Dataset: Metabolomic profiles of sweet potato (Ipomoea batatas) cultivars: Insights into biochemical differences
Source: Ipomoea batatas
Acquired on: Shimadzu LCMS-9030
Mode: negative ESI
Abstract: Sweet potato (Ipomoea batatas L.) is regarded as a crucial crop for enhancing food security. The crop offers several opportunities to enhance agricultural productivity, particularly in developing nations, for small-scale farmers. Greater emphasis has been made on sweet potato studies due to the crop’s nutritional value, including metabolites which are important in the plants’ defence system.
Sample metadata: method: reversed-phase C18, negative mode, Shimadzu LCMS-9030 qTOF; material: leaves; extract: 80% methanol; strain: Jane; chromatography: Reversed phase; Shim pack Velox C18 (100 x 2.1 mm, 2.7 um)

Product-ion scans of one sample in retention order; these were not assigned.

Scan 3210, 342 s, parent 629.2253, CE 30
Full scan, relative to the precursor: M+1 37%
strong (>30%): 161.0231 313.1186 468.1792 585.2693
medium (5-30%): 430.8648 629.2318

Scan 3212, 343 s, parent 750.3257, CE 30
strong (>30%): 173.0437 556.2631 718.3041

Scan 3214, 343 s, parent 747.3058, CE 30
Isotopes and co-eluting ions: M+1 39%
strong (>30%): 173.0463 179.0351 381.0846 411.2148 585.2729

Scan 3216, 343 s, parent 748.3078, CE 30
strong (>30%): 173.0439

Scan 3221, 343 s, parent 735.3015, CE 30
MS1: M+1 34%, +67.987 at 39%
strong (>30%): 173.0456 381.2109 555.2638

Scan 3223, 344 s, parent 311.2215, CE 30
strong (>30%): 183.0144

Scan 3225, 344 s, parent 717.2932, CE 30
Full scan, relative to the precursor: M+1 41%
strong (>30%): 335.0768 381.2071 555.2612
medium (5-30%): 135.0442 161.0281 173.0455 177.0194 179.0352 351.0710 513.1053 717.2927
weak (<5%): 191.0530 307.0788

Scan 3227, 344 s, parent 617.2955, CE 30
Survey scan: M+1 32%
strong (>30%): 191.0537

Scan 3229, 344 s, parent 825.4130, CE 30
strong (>30%): 825.4127

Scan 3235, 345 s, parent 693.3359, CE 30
strong (>30%): 397.1357

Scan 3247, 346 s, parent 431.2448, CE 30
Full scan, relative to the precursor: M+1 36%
strong (>30%): 145.0288

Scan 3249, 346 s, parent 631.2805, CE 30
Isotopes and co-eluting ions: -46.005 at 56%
strong (>30%): 587.2883
medium (5-30%): 161.0242

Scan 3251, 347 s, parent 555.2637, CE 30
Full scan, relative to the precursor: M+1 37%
strong (>30%): 173.0450 177.0188 351.0738

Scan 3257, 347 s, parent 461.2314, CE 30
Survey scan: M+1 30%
strong (>30%): 275.2031

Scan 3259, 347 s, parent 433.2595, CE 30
strong (>30%): 145.0285

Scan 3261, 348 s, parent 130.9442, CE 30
strong (>30%): 100.9323

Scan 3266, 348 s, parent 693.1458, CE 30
strong (>30%): 339.0516 397.1373

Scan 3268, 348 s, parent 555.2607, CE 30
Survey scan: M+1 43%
strong (>30%): 173.0456 309.2233 351.0694 381.2095

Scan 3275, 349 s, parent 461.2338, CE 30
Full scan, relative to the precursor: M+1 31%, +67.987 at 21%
strong (>30%): 235.1718 275.2024 293.2127

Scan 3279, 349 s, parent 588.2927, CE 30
strong (>30%): 173.0456 352.0802

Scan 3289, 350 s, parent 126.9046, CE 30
strong (>30%): 126.9055

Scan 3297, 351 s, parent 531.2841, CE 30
strong (>30%): 249.1878 339.0506

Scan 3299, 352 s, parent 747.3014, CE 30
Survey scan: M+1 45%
strong (>30%): 173.0458 179.0339 351.0716 411.2200 585.2739
medium (5-30%): 381.0805

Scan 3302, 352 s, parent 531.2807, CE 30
strong (>30%): 249.1865
medium (5-30%): 170.2390

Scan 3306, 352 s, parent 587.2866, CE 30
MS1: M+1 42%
strong (>30%): 161.0241 173.0441 177.0163 191.0562 215.0569 293.2253 351.0702 351.2352 381.2099 587.2835

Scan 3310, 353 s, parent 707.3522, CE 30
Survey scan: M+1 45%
strong (>30%): 263.2014 397.1353 415.1427
medium (5-30%): 235.0852

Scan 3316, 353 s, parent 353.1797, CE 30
strong (>30%): 191.0571 353.1800

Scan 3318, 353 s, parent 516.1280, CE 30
strong (>30%): 179.0363 180.0389 191.0573
medium (5-30%): 320.1027

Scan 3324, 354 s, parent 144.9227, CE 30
strong (>30%): 132.8848

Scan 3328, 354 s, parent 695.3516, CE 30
strong (>30%): 397.1364 415.1467
medium (5-30%): 251.2034
